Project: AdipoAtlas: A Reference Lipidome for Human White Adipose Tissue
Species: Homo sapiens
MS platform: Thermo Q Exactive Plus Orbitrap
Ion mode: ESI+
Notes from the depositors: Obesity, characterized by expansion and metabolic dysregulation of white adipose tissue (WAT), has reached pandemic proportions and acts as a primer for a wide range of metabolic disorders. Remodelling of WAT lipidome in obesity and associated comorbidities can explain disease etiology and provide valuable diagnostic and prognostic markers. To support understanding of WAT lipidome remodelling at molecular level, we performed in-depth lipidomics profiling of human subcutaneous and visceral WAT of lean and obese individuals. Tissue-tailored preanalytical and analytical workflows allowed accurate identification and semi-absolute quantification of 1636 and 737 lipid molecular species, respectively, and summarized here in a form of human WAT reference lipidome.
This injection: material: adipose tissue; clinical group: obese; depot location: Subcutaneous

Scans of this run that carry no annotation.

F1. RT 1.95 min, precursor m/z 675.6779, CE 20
mz <- c(59.050, 117.091, 267.123, 323.185, 324.189, 415.175, 416.178, 433.186, 434.188, 471.241, 472.241, 489.252, 490.251, 528.305)
intensity <- c(53, 47, 59, 60, 50, 19, 39, 50, 64, 24, 68, 33, 43, 100)

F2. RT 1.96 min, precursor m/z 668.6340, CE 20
mz <- c(62.044, 117.091, 179.097, 223.218, 332.224, 350.984, 369.301, 451.789)
intensity <- c(76, 74, 86, 85, 94, 84, 100, 90)

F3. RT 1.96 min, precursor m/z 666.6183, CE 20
mz <- c(59.050, 87.045, 89.060, 99.081, 115.076, 117.091, 118.095, 139.939, 163.142, 175.133, 177.114, 193.100, 233.175, 401.818)
intensity <- c(100, 16, 11, 8, 14, 76, 9, 9, 8, 26, 10, 9, 16, 8)

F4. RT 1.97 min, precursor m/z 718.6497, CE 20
mz <- c(73.029, 89.060, 109.029, 133.086, 184.073, 191.166, 286.067)
intensity <- c(54, 80, 53, 100, 81, 56, 55)

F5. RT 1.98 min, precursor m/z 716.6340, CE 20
mz <- c(59.050, 67.082, 87.045, 89.060, 96.035, 101.060, 117.092, 133.086, 175.134, 177.112, 233.175, 309.279, 327.203, 503.307)
intensity <- c(35, 7, 13, 75, 7, 61, 20, 100, 10, 54, 7, 11, 7, 25)

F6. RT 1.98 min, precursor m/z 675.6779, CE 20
mz <- c(59.050, 117.091, 267.123, 268.126, 323.186, 324.189, 416.178, 433.187, 434.190, 471.237, 472.242, 489.247, 490.251, 528.307)
intensity <- c(61, 77, 55, 35, 100, 67, 35, 60, 91, 39, 62, 35, 69, 94)

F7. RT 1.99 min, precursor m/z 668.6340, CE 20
mz <- c(50.969, 59.050, 62.066, 117.091, 330.234, 642.121)
intensity <- c(39, 100, 38, 41, 38, 41)

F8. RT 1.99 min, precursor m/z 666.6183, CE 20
mz <- c(57.034, 59.050, 60.053, 87.045, 89.060, 115.075, 117.091, 118.095, 133.086, 152.154, 175.133, 227.201, 302.048, 462.047)
intensity <- c(19, 100, 15, 21, 14, 18, 62, 18, 17, 13, 38, 16, 13, 13)

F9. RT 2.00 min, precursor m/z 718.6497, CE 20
mz <- c(59.050, 71.097, 71.101, 89.060, 133.087, 396.413, 548.310, 621.548)
intensity <- c(8, 100, 25, 11, 10, 7, 7, 8)

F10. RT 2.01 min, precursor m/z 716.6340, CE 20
mz <- c(59.050, 73.029, 87.045, 89.060, 101.060, 117.091, 131.071, 133.086, 175.133, 177.112, 221.139, 283.174, 503.306, 532.196)
intensity <- c(34, 7, 10, 86, 49, 21, 9, 100, 12, 56, 12, 9, 22, 8)

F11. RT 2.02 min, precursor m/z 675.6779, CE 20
mz <- c(59.050, 117.091, 267.122, 268.125, 323.185, 324.188, 416.179, 433.186, 434.191, 471.236, 472.244, 489.248, 490.250, 528.306)
intensity <- c(61, 56, 62, 34, 96, 90, 55, 65, 69, 43, 83, 34, 87, 100)

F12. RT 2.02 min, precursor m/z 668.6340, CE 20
mz <- c(54.897, 59.050, 179.880, 198.889, 199.133)
intensity <- c(43, 47, 50, 47, 100)

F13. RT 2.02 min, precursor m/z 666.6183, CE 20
mz <- c(59.050, 89.060, 103.900, 104.027, 115.076, 117.092, 133.086, 146.094, 150.185, 175.133, 216.999, 233.174, 238.262, 402.703)
intensity <- c(100, 17, 18, 15, 23, 67, 20, 15, 17, 29, 19, 26, 17, 18)

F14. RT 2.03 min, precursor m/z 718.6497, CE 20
mz <- c(52.083, 89.060, 116.959, 120.053, 132.931, 133.086, 145.100, 184.073, 316.184, 477.363, 640.836)
intensity <- c(41, 74, 48, 40, 41, 100, 47, 45, 51, 48, 60)

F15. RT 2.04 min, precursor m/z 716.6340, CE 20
mz <- c(57.035, 59.050, 71.097, 71.101, 87.045, 89.060, 101.060, 117.091, 133.086, 177.112, 221.138, 366.966, 385.811, 503.307)
intensity <- c(7, 30, 96, 13, 12, 88, 45, 23, 100, 58, 11, 6, 7, 28)

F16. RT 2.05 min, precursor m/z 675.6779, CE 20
mz <- c(59.050, 117.091, 267.123, 268.127, 323.186, 324.188, 415.175, 416.178, 433.185, 434.190, 472.243, 490.251, 527.300, 528.305)
intensity <- c(71, 63, 49, 41, 100, 90, 36, 29, 61, 93, 75, 74, 34, 93)

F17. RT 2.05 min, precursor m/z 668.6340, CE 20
mz <- c(59.050, 64.071, 117.092, 133.087, 176.130, 199.133, 210.829, 232.049, 308.086, 418.286)
intensity <- c(63, 57, 96, 65, 60, 100, 61, 53, 57, 57)

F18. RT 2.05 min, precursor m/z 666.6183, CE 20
mz <- c(59.050, 73.029, 89.060, 117.091, 133.086, 175.133, 177.917, 233.175, 289.931, 303.230, 594.687)
intensity <- c(100, 34, 55, 48, 33, 46, 23, 33, 24, 28, 28)

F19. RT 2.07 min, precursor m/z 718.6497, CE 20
mz <- c(89.061, 107.879, 117.091, 133.087, 177.113, 539.718)
intensity <- c(100, 67, 90, 64, 96, 65)

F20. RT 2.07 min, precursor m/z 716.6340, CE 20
mz <- c(59.050, 87.045, 89.060, 101.060, 115.076, 117.091, 131.070, 133.086, 175.133, 177.112, 221.139, 327.203, 385.812, 503.306)
intensity <- c(28, 13, 85, 52, 9, 25, 8, 100, 10, 48, 8, 6, 10, 29)

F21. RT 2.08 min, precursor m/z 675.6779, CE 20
mz <- c(59.050, 117.091, 175.133, 267.123, 323.185, 324.188, 416.181, 433.187, 434.190, 471.239, 472.241, 489.249, 490.250, 528.306)
intensity <- c(75, 90, 42, 89, 84, 93, 60, 79, 90, 42, 94, 49, 87, 100)

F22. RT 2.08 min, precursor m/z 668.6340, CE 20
mz <- c(59.050, 89.061, 117.092, 199.132, 324.136, 358.347)
intensity <- c(98, 63, 77, 100, 65, 60)

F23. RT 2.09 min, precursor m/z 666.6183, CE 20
mz <- c(53.956, 59.050, 89.060, 117.091, 175.133, 226.199, 233.174, 512.331)
intensity <- c(24, 100, 27, 79, 27, 24, 34, 27)

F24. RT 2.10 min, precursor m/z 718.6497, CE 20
mz <- c(59.050, 73.029, 87.044, 89.060, 125.942, 133.086, 177.113, 201.064, 330.108, 340.190, 450.107, 619.352)
intensity <- c(61, 72, 55, 94, 57, 87, 100, 59, 63, 57, 55, 68)

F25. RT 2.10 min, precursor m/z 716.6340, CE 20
mz <- c(59.050, 87.045, 89.060, 101.060, 117.092, 133.086, 175.134, 177.112, 221.139, 311.693, 385.814, 426.673, 503.308, 620.180)
intensity <- c(38, 9, 74, 64, 14, 100, 13, 47, 10, 7, 14, 8, 25, 8)

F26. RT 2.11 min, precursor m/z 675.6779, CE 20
mz <- c(59.050, 71.097, 71.100, 117.092, 133.086, 267.123, 323.186, 324.189, 416.183, 433.185, 434.190, 472.243, 490.252, 528.305)
intensity <- c(29, 100, 14, 20, 12, 14, 26, 18, 12, 15, 23, 16, 19, 25)

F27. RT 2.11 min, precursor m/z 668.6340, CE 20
mz <- c(59.050, 59.060, 80.891, 89.060, 89.955, 117.091, 133.086, 175.132, 199.133)
intensity <- c(61, 45, 53, 57, 50, 100, 81, 67, 82)

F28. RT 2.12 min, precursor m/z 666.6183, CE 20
mz <- c(59.050, 89.060, 94.016, 115.076, 117.091, 175.133, 233.175, 294.299, 345.809, 579.268)
intensity <- c(100, 22, 18, 32, 68, 33, 25, 18, 16, 17)

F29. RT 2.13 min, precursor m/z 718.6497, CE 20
mz <- c(51.960, 59.050, 60.924, 84.055, 89.061, 133.086, 177.112, 250.081, 277.930, 287.123, 340.033, 397.732, 574.318, 671.675)
intensity <- c(49, 60, 56, 48, 88, 100, 63, 48, 51, 60, 73, 51, 55, 60)

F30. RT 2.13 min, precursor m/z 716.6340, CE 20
mz <- c(59.050, 87.045, 89.060, 101.060, 106.966, 117.091, 133.086, 175.133, 177.112, 296.746, 385.814, 503.305, 609.027, 695.285)
intensity <- c(46, 8, 89, 75, 8, 40, 100, 17, 57, 8, 12, 27, 9, 11)

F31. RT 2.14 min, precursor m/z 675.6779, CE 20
mz <- c(59.050, 117.091, 267.122, 268.125, 323.184, 324.188, 415.175, 416.180, 433.185, 434.188, 471.238, 472.241, 490.252, 528.301)
intensity <- c(70, 73, 57, 32, 100, 70, 39, 34, 66, 97, 28, 72, 78, 81)

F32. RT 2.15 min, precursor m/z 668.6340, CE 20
mz <- c(59.050, 71.094, 71.099, 71.101, 117.091, 199.133, 209.243, 388.385, 633.149)
intensity <- c(26, 88, 100, 34, 16, 16, 11, 10, 14)

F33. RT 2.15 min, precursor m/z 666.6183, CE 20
mz <- c(59.050, 88.976, 89.060, 99.938, 101.061, 117.091, 118.095, 137.107, 175.133, 233.175, 255.230, 318.844, 577.259, 640.563)
intensity <- c(100, 10, 14, 9, 9, 67, 10, 10, 34, 17, 10, 12, 11, 10)

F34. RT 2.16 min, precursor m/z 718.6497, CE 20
mz <- c(89.060, 129.094, 133.086, 150.016, 184.073, 196.810, 662.928)
intensity <- c(52, 48, 100, 46, 91, 56, 50)

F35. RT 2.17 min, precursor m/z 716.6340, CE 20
mz <- c(59.050, 60.056, 87.045, 89.060, 101.060, 117.091, 133.086, 175.132, 177.112, 233.173, 283.175, 348.144, 385.816, 503.306)
intensity <- c(72, 13, 22, 100, 98, 37, 99, 19, 46, 11, 12, 11, 18, 26)

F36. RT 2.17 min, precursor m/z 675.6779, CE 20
mz <- c(59.050, 117.091, 267.122, 323.185, 324.189, 415.177, 416.179, 433.187, 434.188, 472.242, 489.247, 490.252, 527.302, 528.304)
intensity <- c(52, 66, 82, 84, 76, 36, 47, 87, 73, 55, 39, 45, 38, 100)

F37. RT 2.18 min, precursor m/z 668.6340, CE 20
mz <- c(51.963, 59.031, 59.050, 105.917, 117.091, 175.132, 199.133, 205.088, 216.946, 248.911)
intensity <- c(59, 45, 100, 48, 54, 50, 95, 49, 48, 48)

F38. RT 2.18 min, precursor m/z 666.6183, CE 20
mz <- c(59.050, 71.093, 71.098, 71.101, 89.060, 115.076, 117.091, 133.086, 175.133, 196.213, 233.175, 234.179)
intensity <- c(92, 40, 100, 19, 7, 14, 65, 11, 29, 9, 19, 9)

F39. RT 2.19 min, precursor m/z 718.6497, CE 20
mz <- c(89.060, 113.148, 133.087, 184.074, 359.704, 445.997)
intensity <- c(69, 57, 100, 85, 56, 53)

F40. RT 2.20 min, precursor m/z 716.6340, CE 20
mz <- c(50.964, 59.050, 87.045, 89.060, 101.060, 117.091, 131.070, 133.086, 136.171, 175.133, 177.112, 385.813, 449.432, 503.307)
intensity <- c(9, 58, 12, 76, 85, 37, 9, 100, 8, 18, 40, 15, 12, 18)

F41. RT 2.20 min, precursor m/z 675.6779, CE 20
mz <- c(59.050, 117.091, 119.086, 267.122, 268.127, 323.185, 324.189, 416.179, 433.185, 434.187, 472.240, 489.249, 490.251, 528.304)
intensity <- c(57, 44, 29, 52, 28, 67, 77, 39, 50, 62, 71, 23, 58, 100)

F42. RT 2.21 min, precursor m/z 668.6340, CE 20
mz <- c(59.050, 91.085, 99.056, 133.087, 176.790, 199.131, 226.064, 307.195, 307.793, 333.031, 403.950, 416.734, 506.473)
intensity <- c(100, 32, 33, 40, 33, 56, 35, 32, 34, 36, 31, 34, 34)

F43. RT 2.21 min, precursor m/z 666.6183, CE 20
mz <- c(59.050, 60.053, 71.001, 87.045, 115.076, 117.091, 175.133, 176.136, 177.111, 233.174, 283.263, 376.326)
intensity <- c(100, 7, 6, 7, 12, 53, 29, 6, 9, 18, 7, 6)

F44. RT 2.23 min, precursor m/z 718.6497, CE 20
mz <- c(89.060, 91.977, 133.086, 156.810, 450.970, 512.392, 616.061, 641.484, 679.788)
intensity <- c(96, 60, 100, 66, 61, 84, 65, 66, 65)

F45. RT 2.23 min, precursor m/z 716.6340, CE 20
mz <- c(59.050, 60.056, 73.029, 89.060, 101.060, 117.091, 133.086, 175.133, 177.112, 221.138, 233.174, 385.812, 445.941, 503.306)
intensity <- c(55, 11, 14, 74, 100, 33, 88, 20, 35, 17, 16, 16, 10, 25)

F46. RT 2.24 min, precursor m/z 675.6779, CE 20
mz <- c(59.050, 117.091, 119.085, 267.122, 268.125, 323.184, 324.188, 433.185, 434.190, 471.237, 472.241, 489.247, 490.252, 528.304)
intensity <- c(39, 52, 33, 56, 39, 100, 75, 52, 85, 37, 78, 43, 64, 100)

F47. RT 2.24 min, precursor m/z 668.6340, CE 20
mz <- c(59.050, 73.029, 89.061, 133.086, 175.134, 199.133, 206.124, 215.127, 228.931, 352.427, 369.303)
intensity <- c(100, 91, 99, 83, 69, 77, 62, 64, 62, 64, 74)

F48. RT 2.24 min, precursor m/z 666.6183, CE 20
mz <- c(57.034, 59.050, 115.076, 117.091, 118.094, 133.086, 175.133, 176.136, 184.074, 233.175, 283.261, 318.847, 322.247, 546.196)
intensity <- c(8, 100, 8, 73, 6, 7, 25, 6, 8, 17, 8, 6, 6, 7)

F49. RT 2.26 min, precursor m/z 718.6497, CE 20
mz <- c(87.045, 89.060, 97.871, 133.087, 181.204, 184.073, 259.170, 289.979)
intensity <- c(69, 92, 60, 100, 55, 59, 76, 67)

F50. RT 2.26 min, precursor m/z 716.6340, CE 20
mz <- c(59.050, 73.029, 87.045, 89.060, 101.060, 115.076, 117.091, 127.074, 133.086, 175.133, 177.113, 221.139, 385.812, 503.306)
intensity <- c(58, 23, 13, 96, 92, 24, 34, 13, 100, 23, 49, 13, 24, 19)

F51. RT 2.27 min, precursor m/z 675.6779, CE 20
mz <- c(59.050, 117.091, 267.122, 268.126, 323.185, 324.190, 416.178, 433.187, 434.190, 471.237, 472.240, 490.250, 527.297, 528.303)
intensity <- c(52, 48, 67, 36, 100, 93, 44, 67, 85, 33, 72, 84, 33, 98)

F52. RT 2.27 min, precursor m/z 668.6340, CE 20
mz <- c(53.940, 57.034, 59.050, 117.091, 125.028, 133.085, 199.133, 215.128, 241.923, 369.296, 412.312, 461.664, 486.902, 492.318)
intensity <- c(37, 44, 99, 77, 46, 75, 100, 61, 41, 53, 60, 46, 47, 48)

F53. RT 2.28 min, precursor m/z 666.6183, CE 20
mz <- c(57.034, 59.050, 89.060, 101.097, 115.076, 117.091, 118.094, 133.086, 175.133, 233.174, 255.231, 291.217, 432.366)
intensity <- c(8, 100, 15, 6, 11, 71, 13, 8, 27, 24, 9, 7, 7)

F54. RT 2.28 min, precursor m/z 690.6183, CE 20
mz <- c(59.050, 73.029, 115.076, 117.092, 140.987, 171.138, 175.133, 184.074, 378.265, 474.321)
intensity <- c(88, 56, 47, 77, 36, 100, 58, 41, 56, 48)

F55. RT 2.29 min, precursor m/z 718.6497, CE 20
mz <- c(71.092, 71.096, 71.100, 80.885, 84.068, 89.060, 133.086, 184.073, 224.224, 225.282, 288.039, 305.700, 612.310)
intensity <- c(14, 100, 18, 5, 6, 11, 12, 8, 6, 6, 6, 6, 8)

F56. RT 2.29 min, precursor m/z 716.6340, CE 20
mz <- c(59.050, 60.056, 87.045, 89.060, 101.060, 115.076, 117.091, 131.070, 133.086, 146.095, 175.133, 177.112, 385.815, 503.308)
intensity <- c(44, 10, 13, 53, 54, 8, 34, 8, 100, 8, 12, 51, 13, 22)

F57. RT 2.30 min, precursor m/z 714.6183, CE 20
mz <- c(59.050, 64.930, 68.022, 89.060, 101.060, 117.091, 128.057, 133.086, 283.263, 310.742, 316.832, 392.161)
intensity <- c(17, 11, 10, 28, 12, 18, 11, 21, 100, 13, 11, 15)

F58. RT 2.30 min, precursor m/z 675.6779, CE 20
mz <- c(117.091, 267.122, 268.125, 323.186, 324.188, 415.178, 416.180, 433.186, 434.190, 471.236, 472.242, 489.252, 490.252, 528.303)
intensity <- c(38, 45, 34, 79, 77, 34, 44, 61, 88, 29, 71, 29, 81, 100)

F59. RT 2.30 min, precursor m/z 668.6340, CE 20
mz <- c(59.050, 89.060, 116.142, 117.091, 133.086, 145.963, 197.953, 199.132, 228.782, 285.128, 412.312, 511.820, 545.035, 660.297)
intensity <- c(100, 48, 43, 87, 52, 42, 40, 65, 41, 51, 69, 48, 44, 47)

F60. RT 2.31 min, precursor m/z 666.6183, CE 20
mz <- c(57.035, 59.050, 89.060, 99.081, 101.097, 115.076, 117.092, 118.095, 133.087, 175.134, 217.944, 233.175, 283.261, 611.111)
intensity <- c(11, 100, 7, 10, 8, 9, 72, 13, 7, 34, 7, 17, 9, 7)
